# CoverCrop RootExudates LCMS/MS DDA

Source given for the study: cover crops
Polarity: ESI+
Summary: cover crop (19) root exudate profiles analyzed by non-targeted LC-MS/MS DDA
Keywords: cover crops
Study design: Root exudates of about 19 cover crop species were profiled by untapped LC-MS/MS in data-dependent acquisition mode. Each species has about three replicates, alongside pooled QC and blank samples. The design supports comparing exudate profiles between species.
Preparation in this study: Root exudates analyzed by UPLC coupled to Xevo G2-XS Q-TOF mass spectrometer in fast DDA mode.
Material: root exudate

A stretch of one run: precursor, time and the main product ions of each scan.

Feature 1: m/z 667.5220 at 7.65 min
100.1214[3]|184.1794[9]|
227.0991[4]|266.2083[4]|
266.2441[6]|284.2262[8]|
291.1591[3]|293.2191[4]|
295.2365[4]|351.2200[3]|
353.3149[4]|354.1978[4]|
381.2628[3]|387.0693[4]|
388.1999[5]|398.3168[4]|
467.3469[4]|519.2921[4]|
536.4351[6]|560.3534[4]|
563.0396[3]|571.1805[5]|
575.9047[4]|585.9584[4]|
649.5118[5]|649.5452[9]|
650.5302[9]|667.5314[100]

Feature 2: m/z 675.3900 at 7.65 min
117.0912[19]|117.1000[18]|
175.1365[19]|183.0793[18]|
207.0605[18]|221.1413[12]|
223.0602[16]|229.0479[100]|
281.1016[16]|287.6858[14]|
317.6547[24]|334.1200[16]|
435.1143[21]|468.8690[17]|
481.2378[19]|487.1577[57]|
513.2817[14]|551.8900[15]|
552.1136[23]|553.1180[16]|
560.2474[18]|602.3584[14]|
629.4079[15]|631.4058[14]|
645.3850[15]|657.3729[15]|
658.4051[15]|660.8109[13]

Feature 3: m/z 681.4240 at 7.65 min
127.0391[32]|228.1629[34]|
242.0929[34]|265.1192[84]|
269.0879[29]|309.2092[32]|
321.1414[30]|360.1916[30]|
364.2393[33]|402.0684[26]|
411.1025[27]|413.1378[76]|
421.1527[31]|423.2155[44]|
436.2115[43]|439.1660[45]|
474.3009[28]|485.2199[42]|
522.2167[32]|541.2958[49]|
552.1796[29]|575.2659[100]|
596.6403[38]|622.0751[48]|
625.9146[39]|637.2865[26]|
649.9328[30]|666.2833[28]

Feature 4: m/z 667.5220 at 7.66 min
184.1706[41]|184.1791[55]|
248.0813[36]|281.2302[79]|
300.2202[39]|353.3138[58]|
397.2968[62]|398.3043[72]|
402.1806[63]|433.1918[35]|
443.9748[31]|449.3480[46]|
452.2276[33]|467.4186[96]|
500.7919[30]|517.3210[29]|
536.4447[100]|569.2878[29]|
607.4925[70]|608.6624[49]|
645.8853[46]|649.5334[98]|
650.2870[49]|650.5108[40]|
659.3209[36]|659.4363[33]

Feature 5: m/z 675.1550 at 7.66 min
89.0625[15]|117.0926[40]|
133.0868[24]|207.0641[15]|
229.0500[100]|230.0553[19]|
233.1669[18]|233.1791[20]|
277.0676[30]|297.2402[13]|
339.1575[27]|360.1461[19]|
452.2798[15]|463.8335[14]|
468.2159[13]|481.2205[16]|
485.1725[11]|487.1540[21]|
487.1693[27]|487.2669[14]|
503.2800[11]|521.9961[18]|
540.3989[25]|548.3208[12]|
550.9405[14]|563.3047[14]|
595.2698[11]|629.2977[22]

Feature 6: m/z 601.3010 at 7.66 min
89.0669[5]|100.1213[7]|
113.0260[6]|149.0265[12]|
156.1011[8]|171.0013[7]|
207.0646[25]|208.0749[6]|
216.1632[4]|229.0486[100]|
230.0529[6]|279.1334[5]|
303.2018[5]|383.1647[7]|
413.1272[10]|414.1733[6]|
437.2382[4]|454.2546[5]|
469.3348[4]|473.0339[5]|
553.3491[6]|555.3116[5]|
556.8159[4]|560.1473[6]|
567.2136[6]|572.7988[5]|
592.2993[6]|592.8135[8]

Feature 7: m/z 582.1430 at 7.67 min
149.0258[45]|173.0872[5]|
186.0934[6]|193.0492[26]|
193.0597[20]|207.0649[100]|
208.0671[8]|211.1207[9]|
230.1120[7]|274.1489[7]|
328.2320[5]|341.0655[8]|
342.0743[7]|379.6792[4]|
399.1069[29]|400.1167[9]|
410.2775[5]|419.1214[5]|
445.7375[5]|459.2671[5]|
460.1644[6]|500.2445[7]|
505.1049[6]|547.1182[8]|
548.1417[9]|564.4131[6]|
568.1551[7]|573.3159[8]

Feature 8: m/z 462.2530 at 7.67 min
121.0338[69]|147.0828[79]|
152.1152[54]|153.0583[61]|
186.0547[39]|188.1006[47]|
189.1013[81]|211.1091[72]|
223.1032[43]|229.0570[60]|
232.1578[40]|249.1601[47]|
265.1227[46]|280.2204[57]|
296.2092[57]|297.1838[58]|
319.1603[42]|334.2129[71]|
345.2256[49]|368.1982[83]|
379.1116[40]|380.1487[39]|
381.2227[46]|417.2643[40]|
419.2234[54]|422.1623[61]|
444.3173[100]|445.2540[65]

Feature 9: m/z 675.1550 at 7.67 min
114.0989[12]|133.0845[31]|
183.0273[15]|207.0721[16]|
225.0784[23]|229.0320[14]|
229.0500[100]|230.0552[25]|
257.0664[16]|277.0764[25]|
281.1016[21]|313.1672[26]|
363.1531[11]|371.2299[14]|
420.2081[11]|437.3007[11]|
456.3053[20]|487.1647[16]|
510.2363[11]|524.9683[11]|
539.2830[11]|553.0994[17]|
553.1243[14]|557.2504[13]|
577.2779[13]|596.4244[12]|
635.2592[12]|658.3644[16]

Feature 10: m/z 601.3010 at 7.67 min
72.0889[5]|149.0224[5]|
193.1391[3]|199.0594[4]|
207.0707[18]|228.9437[3]|
229.0467[100]|230.0486[18]|
265.1343[3]|326.2191[3]|
332.1027[4]|341.0695[3]|
355.0916[4]|370.2270[4]|
394.7316[3]|407.8020[3]|
413.1407[3]|453.1185[3]|
454.2837[5]|493.3381[3]|
549.7882[3]|557.2884[6]|
567.2393[4]|572.7951[9]|
573.5442[3]|583.2269[6]|
584.3300[4]

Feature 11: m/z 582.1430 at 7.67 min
112.1173[10]|149.0219[44]|
149.0330[10]|193.0495[23]|
207.0672[100]|241.0825[7]|
261.1423[7]|274.1461[6]|
274.1724[5]|277.1869[11]|
304.1878[6]|312.2056[5]|
381.0971[8]|396.2073[5]|
399.1064[26]|399.1187[8]|
412.2280[5]|419.1215[28]|
437.2254[5]|463.2591[6]|
468.2847[6]|484.2318[6]|
509.4300[7]|511.2817[5]|
511.3762[5]|538.1711[5]|
551.8291[7]|553.3350[5]

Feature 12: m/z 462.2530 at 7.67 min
83.0837[28]|159.1185[52]|
197.0940[47]|212.1202[64]|
230.1747[29]|233.1298[29]|
235.1768[47]|242.0082[27]|
257.1938[44]|262.1584[32]|
263.1959[43]|264.1093[50]|
273.1043[28]|283.1713[100]|
289.1903[29]|331.2084[29]|
345.2147[29]|360.2306[36]|
363.1340[35]|363.2111[28]|
384.1553[32]|398.7604[28]|
401.2729[40]|402.7502[32]|
418.2593[42]|421.1879[39]|
422.2539[32]|430.2645[32]

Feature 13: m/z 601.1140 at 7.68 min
131.0722[3]|149.0273[10]|
171.0091[14]|197.1660[4]|
207.0651[27]|207.0787[6]|
208.0686[5]|221.1234[5]|
229.0481[100]|230.0484[8]|
251.1717[5]|294.1965[5]|
329.1785[3]|355.0878[6]|
403.2001[3]|412.7218[12]|
413.0958[5]|413.1193[9]|
429.8931[4]|435.1152[5]|
521.2525[11]|556.8242[4]|
579.8257[5]|579.8446[8]|
584.2471[5]|592.3192[3]|
592.8000[6]|593.3113[4]

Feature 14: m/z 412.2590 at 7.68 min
98.0952[8]|113.1218[13]|
146.0280[7]|149.0247[45]|
159.1176[6]|189.0545[18]|
198.0432[5]|205.0974[15]|
207.0638[11]|207.0799[7]|
210.1626[15]|222.9114[6]|
230.1194[20]|230.1265[6]|
249.1757[9]|261.1300[6]|
294.1595[9]|297.0416[100]|
312.1930[13]|330.2048[5]|
331.3021[5]|355.0778[23]|
363.1673[6]|367.1300[5]|
370.1577[8]|394.2708[14]|
395.1425[6]|402.3312[6]

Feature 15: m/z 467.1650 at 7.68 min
174.0948[3]|195.0650[17]|
209.0782[4]|209.0864[5]|
236.1259[6]|270.1472[6]|
281.0970[18]|281.1089[13]|
282.1197[3]|295.1123[15]|
295.1248[24]|341.1626[4]|
345.1762[7]|346.1819[30]|
347.1888[4]|354.1909[100]|
355.1895[14]|355.2037[8]|
356.2053[5]|367.1273[4]|
381.1497[30]|381.1607[11]|
385.1674[12]|426.1355[8]|
426.1515[15]|426.2095[4]|
427.1379[7]|443.1723[3]

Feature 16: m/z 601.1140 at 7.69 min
89.0601[3]|149.0201[3]|
200.1062[5]|203.0777[5]|
207.0670[27]|208.0729[7]|
229.0494[100]|230.0514[4]|
258.2113[4]|294.1949[4]|
351.1689[4]|369.1149[4]|
370.0850[3]|387.1994[3]|
413.1301[3]|414.1330[4]|
462.2914[3]|479.0804[3]|
506.7527[4]|557.9420[3]|
565.2559[4]|572.2932[3]|
577.7320[3]|583.3655[3]|
583.8512[6]|584.8505[3]|
592.3177[7]|592.8135[3]

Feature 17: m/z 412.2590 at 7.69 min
112.1135[9]|121.0616[12]|
149.0244[96]|189.0477[15]|
189.0593[59]|189.0912[21]|
192.1746[8]|207.0653[27]|
211.1146[21]|221.1411[8]|
230.1189[44]|245.0334[9]|
247.1048[9]|248.2051[11]|
289.2181[9]|297.0399[100]|
297.1868[10]|298.0468[9]|
310.1863[8]|312.1941[15]|
312.2104[20]|320.2137[9]|
330.1930[8]|355.0842[62]|
366.3204[11]|371.1822[14]|
394.2768[21]|395.2820[13]

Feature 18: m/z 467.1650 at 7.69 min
112.1109[3]|209.0915[2]|
236.1261[4]|281.1011[8]|
281.1535[2]|294.1889[2]|
295.1089[8]|295.1246[8]|
296.1195[2]|346.1838[6]|
354.1899[100]|355.1912[11]|
381.1522[7]|385.1712[3]|
425.1415[2]|426.1373[12]|
426.1529[2]|427.1416[6]

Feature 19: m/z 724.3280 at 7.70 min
69.0332[7]|155.0700[100]|
173.0816[11]|191.0903[2]|
241.1077[37]|242.1167[5]|
259.1205[42]|260.1286[2]|
277.1288[9]|327.1451[16]|
327.1578[3]|345.1543[39]|
346.1473[4]|346.1613[7]|
346.1707[2]|363.1635[7]|
363.1801[2]|364.1728[3]|
413.1714[2]|431.1924[28]|
432.2007[2]|449.1957[3]|
449.2146[3]|517.2304[4]|
535.2474[5]|603.2559[2]

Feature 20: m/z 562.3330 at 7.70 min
83.0832[20]|89.0571[21]|
103.0385[29]|121.0773[20]|
133.0840[24]|147.0641[23]|
175.1148[20]|182.1582[25]|
191.0955[21]|205.1231[20]|
207.1203[21]|219.1379[24]|
235.1212[22]|248.0549[20]|
248.1590[25]|279.1670[24]|
399.1771[24]|400.1638[100]|
413.2212[21]|457.2389[74]|
457.2489[27]|471.2506[34]|
471.2755[28]|472.2669[22]|
514.3560[27]|540.7937[31]|
549.2776[22]|562.3339[49]

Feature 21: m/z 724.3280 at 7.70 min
69.0335[7]|89.0605[2]|
155.0699[100]|156.0701[4]|
156.0813[5]|173.0805[16]|
191.1044[3]|241.1071[57]|
242.1066[2]|259.1201[43]|
260.1265[4]|277.1286[10]|
327.1437[11]|328.1501[3]|
345.1542[49]|346.1526[4]|
346.1729[2]|363.1647[10]|
413.1670[3]|413.1848[4]|
431.1925[15]|432.1985[4]|
449.1987[7]|449.2191[3]|
517.2282[8]|535.2382[4]|
622.2873[3]

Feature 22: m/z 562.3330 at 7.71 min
103.0452[62]|131.0742[33]|
135.0623[36]|147.0630[35]|
149.0436[44]|175.1107[100]|
207.1329[66]|210.1299[32]|
211.1412[47]|235.1297[93]|
236.1305[32]|251.2160[33]|
265.1089[36]|285.0685[39]|
285.1821[82]|306.6701[32]|
340.2840[33]|377.1905[53]|
399.1592[59]|400.1552[35]|
432.2470[50]|438.7798[53]|
458.2502[34]|471.2657[46]|
511.3296[32]|521.0247[39]|
522.1774[32]|534.3339[37]

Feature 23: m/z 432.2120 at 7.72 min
102.0559[17]|120.0633[9]|
209.1309[17]|225.1678[10]|
227.1433[10]|249.1646[20]|
250.1649[10]|253.0543[12]|
267.1772[42]|267.1931[11]|
268.1784[8]|268.1945[11]|
269.1945[16]|285.1864[100]|
286.1907[21]|295.1752[7]|
295.1880[10]|313.0767[19]|
313.1807[9]|368.2177[9]|
391.0850[7]|391.0971[19]|
391.1186[32]|392.1100[16]|
396.2223[23]|414.2287[70]|
415.2318[8]|432.2171[25]

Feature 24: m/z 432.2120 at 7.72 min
102.0536[11]|102.0584[10]|
120.0663[58]|135.0889[12]|
171.0973[14]|225.1669[17]|
227.1434[16]|249.1604[20]|
249.1747[15]|253.0503[17]|
267.1735[42]|267.1881[22]|
268.1775[19]|280.1763[13]|
285.1833[85]|285.2032[32]|
295.1733[23]|313.0744[34]|
313.1751[27]|313.1867[14]|
325.1780[10]|368.2267[14]|
391.1096[100]|392.1133[21]|
396.2305[29]|414.2260[63]|
415.2230[13]|432.2073[18]

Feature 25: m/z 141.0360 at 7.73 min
114.0989[3]|115.0540[100]|
115.0608[27]|116.0530[3]|
116.0593[3]|116.0654[2]|
139.0680[3]

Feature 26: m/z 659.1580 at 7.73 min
134.0256[17]|167.0950[35]|
177.1194[21]|207.0698[18]|
245.1347[20]|265.0988[32]|
265.1116[82]|266.1081[22]|
293.1790[17]|305.1704[17]|
331.1721[24]|337.1977[17]|
373.1848[17]|413.7180[57]|
435.1080[90]|436.1012[30]|
453.1190[100]|454.1360[20]|
501.6760[28]|511.1480[47]|
511.1698[43]|512.1578[60]|
537.1204[30]|545.2789[17]|
558.7192[18]|559.1782[21]|
576.6364[19]|630.3527[23]

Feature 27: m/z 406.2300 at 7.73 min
100.1074[79]|100.1136[93]|
136.1242[39]|140.0852[34]|
143.0867[33]|149.0276[70]|
180.1041[33]|181.1259[38]|
187.1212[62]|205.0951[68]|
231.1360[48]|233.0265[53]|
243.1021[37]|258.2084[65]|
279.1843[100]|280.1763[65]|
294.1723[79]|318.9080[42]|
330.1962[38]|353.2741[52]|
361.2494[54]|365.1034[56]|
365.1593[47]|373.1777[44]|
375.2214[35]|378.0766[35]|
388.2140[43]|388.9829[34]

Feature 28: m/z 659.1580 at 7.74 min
69.0343[20]|149.0254[38]|
210.1920[20]|247.0609[25]|
247.0677[53]|265.0997[27]|
265.1136[100]|266.1081[43]|
287.1876[29]|306.1117[32]|
329.1314[22]|329.1548[36]|
361.2477[20]|435.1004[62]|
435.1209[33]|435.1363[28]|
436.1230[30]|453.1004[26]|
453.1198[82]|470.8144[34]|
511.1610[30]|512.1652[45]|
557.5251[27]|574.0498[29]|
606.6579[25]|624.3660[28]|
642.2678[21]|649.9034[21]

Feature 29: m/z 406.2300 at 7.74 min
83.0853[100]|97.1070[76]|
100.1090[79]|100.1176[72]|
121.0963[63]|174.0905[38]|
181.0061[65]|186.1342[56]|
186.1463[58]|197.0294[95]|
226.1436[72]|243.1187[65]|
259.8711[49]|262.0500[39]|
267.2153[58]|277.2323[49]|
279.8796[55]|283.2289[42]|
293.0693[54]|320.2079[61]|
325.2576[39]|349.2283[52]|
361.1882[52]|364.9677[66]|
365.1508[48]|374.2342[61]|
389.0793[46]|390.3034[44]

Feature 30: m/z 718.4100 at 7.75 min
89.0592[25]|129.0193[16]|
133.0829[29]|133.0908[32]|
177.1083[17]|181.0772[28]|
183.0350[17]|185.0750[12]|
185.0858[46]|239.0941[14]|
241.1201[12]|245.0808[12]|
257.1062[13]|301.1317[43]|
313.1641[100]|314.1647[16]|
314.1788[18]|331.1732[32]|
331.1870[26]|345.1689[20]|
353.2243[46]|354.2141[14]|
415.2577[60]|421.1090[17]|
423.1219[13]|539.3564[17]|
691.4432[21]|705.9365[13]

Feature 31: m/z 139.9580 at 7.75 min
58.0268[3]|69.0361[3]|
80.9713[2]|89.0414[4]|
91.0580[3]|99.0126[2]|
100.0738[4]|113.0345[2]|
114.0523[13]|115.0546[100]|
122.0938[2]

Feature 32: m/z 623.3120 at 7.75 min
112.1190[45]|135.1127[22]|
149.0228[33]|171.1358[25]|
193.0509[28]|246.1255[34]|
253.1109[37]|278.2031[34]|
310.2335[24]|335.1580[41]|
335.1726[31]|347.1891[33]|
363.2263[25]|437.1624[23]|
438.2346[27]|459.6881[30]|
496.7846[23]|525.2859[40]|
525.4207[23]|561.3416[23]|
565.0135[30]|582.1263[52]|
588.3519[49]|594.3584[30]|
594.8356[45]|601.8566[100]|
605.4260[26]|605.8790[24]

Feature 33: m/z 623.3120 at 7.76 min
158.1245[7]|211.1068[8]|
234.1192[7]|244.1708[24]|
265.1368[6]|281.1647[12]|
287.1370[8]|294.1886[6]|
297.1961[8]|313.1969[11]|
320.1644[7]|323.1477[13]|
339.0583[10]|349.1269[6]|
355.6707[8]|388.6796[14]|
394.0742[7]|400.1917[22]|
422.0481[8]|467.1887[11]|
525.2984[10]|575.3644[7]|
579.3599[10]|581.7473[7]|
600.7766[7]|605.8720[7]|
606.2578[6]|623.3094[100]

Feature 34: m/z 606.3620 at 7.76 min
89.0604[21]|103.0373[41]|
131.0717[26]|148.0685[41]|
173.0988[51]|175.0988[55]|
191.0893[23]|219.1319[40]|
263.1581[23]|263.1698[62]|
295.1899[22]|307.1926[23]|
309.1859[28]|313.1939[35]|
333.2158[21]|352.2269[28]|
421.2059[29]|469.2780[22]|
501.2789[92]|502.2889[37]|
515.2953[100]|516.2872[25]|
565.1331[45]|570.3288[41]|
570.4072[35]|571.3698[23]|
606.3542[95]|606.3707[97]

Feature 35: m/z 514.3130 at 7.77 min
124.1059[15]|124.1161[18]|
135.0862[7]|141.0328[8]|
152.1067[100]|152.1148[19]|
170.1203[14]|183.1535[12]|
187.1198[8]|227.1148[12]|
227.1370[17]|228.1295[9]|
245.1399[13]|252.2002[70]|
253.2112[17]|270.2100[9]|
277.1466[9]|287.1418[7]|
293.1871[7]|309.1869[7]|
316.2342[10]|326.2354[25]|
349.1165[7]|356.1319[8]|
380.1749[10]|497.3067[8]|
497.3596[16]|498.3034[11]

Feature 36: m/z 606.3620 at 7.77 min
87.0488[25]|99.9895[26]|
103.0326[27]|103.0386[37]|
105.0680[23]|175.0979[31]|
175.1168[36]|193.0947[27]|
219.1250[20]|235.1137[28]|
263.1744[19]|314.1521[20]|
335.1661[21]|425.7654[20]|
446.2184[35]|459.2133[21]|
469.2864[27]|483.2828[43]|
515.2744[21]|515.2924[50]|
516.2763[26]|516.2913[20]|
560.3994[19]|565.1262[23]|
593.3062[32]|597.8199[20]|
601.1065[19]|606.3711[100]

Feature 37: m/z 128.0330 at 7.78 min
78.0477[18]|102.0472[100]|
103.0484[3]|103.0554[6]|
126.0465[10]

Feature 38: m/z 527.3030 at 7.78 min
149.0267[12]|169.0415[14]|
235.1215[12]|235.1659[11]|
249.0812[11]|279.1110[11]|
280.2122[100]|284.1748[12]|
301.2273[11]|303.1768[19]|
363.1329[26]|363.1534[12]|
364.2587[14]|399.3083[20]|
404.1490[14]|438.1158[12]|
456.0461[17]|460.5178[24]|
466.2569[13]|492.2982[14]|
509.2107[15]

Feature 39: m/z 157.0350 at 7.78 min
103.0528[7]|115.0557[7]|
126.0513[3]|127.0553[25]|
128.0625[100]|129.0684[17]|
131.0466[7]|131.0522[3]|
139.0490[2]|141.0662[4]|
141.0738[3]|142.0786[11]|
143.0850[3]

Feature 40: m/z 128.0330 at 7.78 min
76.0423[3]|77.0377[3]|
78.0417[2]|78.0489[12]|
86.0185[3]|89.0384[2]|
102.0477[100]|103.0441[2]|
103.0516[5]|112.0988[2]|
126.0486[26]|126.0592[4]

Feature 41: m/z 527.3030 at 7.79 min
195.0911[14]|280.2055[100]|
297.2620[19]|303.1860[15]|
394.1548[15]|418.2726[15]|
425.1678[24]|427.1910[15]|
428.1981[17]

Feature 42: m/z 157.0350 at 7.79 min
91.0547[2]|103.0585[5]|
115.0540[8]|115.0617[4]|
118.0391[2]|127.0539[38]|
128.0621[100]|129.0631[7]|
129.0704[8]|131.0515[6]|
141.0680[13]|142.0748[8]|
142.0811[6]|143.0663[2]

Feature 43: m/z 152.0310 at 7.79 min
58.0672[26]|69.9908[47]|
69.9969[86]|98.9657[16]|
99.9547[12]|101.9572[13]|
102.0451[12]|102.0529[39]|
105.8858[17]|108.0236[20]|
122.9597[12]|124.0959[13]|
124.9633[42]|124.9693[100]|
126.0460[19]|126.0543[48]|
126.9615[25]|127.0556[50]|
150.0367[14]|150.0455[78]|
150.0553[30]

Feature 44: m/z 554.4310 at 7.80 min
100.1127[13]|166.1215[22]|
166.1295[12]|228.1689[22]|
253.2274[52]|253.2421[13]|
254.2069[12]|254.2208[25]|
254.2407[11]|265.2361[49]|
266.2132[94]|283.2357[45]|
283.2511[11]|284.2209[68]|
284.2314[28]|284.2465[13]|
301.2387[19]|301.2560[22]|
352.3392[23]|353.3145[100]|
353.3289[53]|354.3187[15]|
370.3424[19]|448.3480[41]|
466.3609[24]|466.3730[50]|
536.4464[96]|537.4443[25]

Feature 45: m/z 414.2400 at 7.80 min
122.0438[42]|135.0740[25]|
135.0822[100]|136.1208[13]|
153.0875[10]|206.1493[13]|
207.0648[22]|227.1130[11]|
228.1589[14]|237.1327[14]|
256.2646[10]|262.1317[12]|
271.1242[11]|286.2355[20]|
290.1923[11]|291.0966[15]|
291.1122[33]|293.1923[12]|
309.0656[18]|319.1637[13]|
323.0622[25]|327.1836[15]|
329.1520[12]|333.1307[15]|
356.2384[11]|379.2255[16]|
384.1706[11]|384.3462[14]

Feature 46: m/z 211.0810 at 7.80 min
115.0520[2]|128.0601[3]|
128.0671[3]|129.0684[3]|
129.0786[3]|142.0744[3]|
153.0723[32]|154.0756[6]|
154.0838[2]|155.0868[13]|
165.0762[5]|167.0845[13]|
168.0587[6]|168.0948[31]|
178.0603[3]|178.0822[7]|
179.0974[3]|181.0601[3]|
181.0717[4]|182.1157[3]|
193.0996[12]|193.1149[2]|
194.1012[4]|196.0898[100]|
197.0837[4]|197.0937[19]|
209.1024[3]|211.0815[3]

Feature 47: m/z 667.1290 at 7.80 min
77.0355[21]|138.0861[19]|
149.0265[50]|195.0389[18]|
235.1377[34]|265.1094[65]|
282.0595[23]|305.1104[28]|
331.6624[19]|351.1594[100]|
353.1633[22]|357.1582[23]|
361.1753[19]|453.1149[67]|
453.1303[24]|479.2502[21]|
504.1959[22]|515.6149[28]|
562.8434[19]|596.3633[20]|
623.1969[18]|628.8428[18]|
637.8407[21]|649.3090[22]|
649.3590[26]|649.4116[23]|
651.3763[20]|657.9944[45]

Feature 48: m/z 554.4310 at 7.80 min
166.1169[7]|166.1266[19]|
253.2312[49]|254.2141[19]|
265.2220[12]|265.2352[6]|
266.2072[27]|266.2197[25]|
283.2380[44]|284.2215[63]|
285.2313[6]|301.2571[11]|
352.3273[9]|352.3453[13]|
353.3162[100]|353.3392[6]|
354.3272[11]|370.3345[13]|
370.3492[21]|371.3413[6]|
448.3545[15]|449.3625[7]|
466.3700[37]|467.3417[6]|
467.3634[19]|467.3827[6]|
536.4439[64]|537.4498[24]

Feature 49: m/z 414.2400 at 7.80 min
71.0865[27]|112.1092[30]|
135.0758[51]|135.0858[100]|
135.0915[45]|149.0251[29]|
221.1194[56]|234.0776[32]|
236.1076[42]|251.1789[45]|
270.1325[24]|271.0429[26]|
286.2481[27]|297.0386[28]|
297.1867[25]|299.0418[26]|
315.1157[31]|316.2132[33]|
328.1739[29]|329.1581[36]|
333.1638[34]|333.1765[29]|
369.2787[33]|370.2281[38]|
397.2026[29]|397.2662[70]|
404.2020[30]|414.2363[34]

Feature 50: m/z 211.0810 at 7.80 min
115.0628[5]|129.0716[3]|
142.0804[6]|143.0866[4]|
153.0721[33]|154.0704[4]|
154.0798[6]|155.0848[5]|
163.0139[3]|165.0731[4]|
166.0817[6]|167.0866[10]|
168.0939[24]|168.1012[11]|
169.0702[4]|178.0791[3]|
181.0652[16]|181.0766[10]|
181.1083[5]|182.0710[6]|
183.0846[6]|193.0937[8]|
193.1037[8]|195.0763[5]|
195.0831[9]|196.0881[100]|
197.0907[8]|201.0541[2]

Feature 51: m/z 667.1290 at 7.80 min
133.0960[15]|149.0294[12]|
191.1489[13]|207.0632[12]|
207.0761[13]|215.0914[41]|
238.1531[14]|265.1010[20]|
265.1240[10]|305.1100[14]|
307.0837[10]|336.1670[10]|
351.1429[10]|361.1547[11]|
361.7114[11]|418.1825[13]|
418.2026[11]|453.1161[100]|
460.3329[19]|500.3514[15]|
509.3414[15]|515.2333[13]|
571.1757[12]|580.1970[17]|
613.3484[11]|621.3362[11]|
626.1460[10]|627.2565[21]
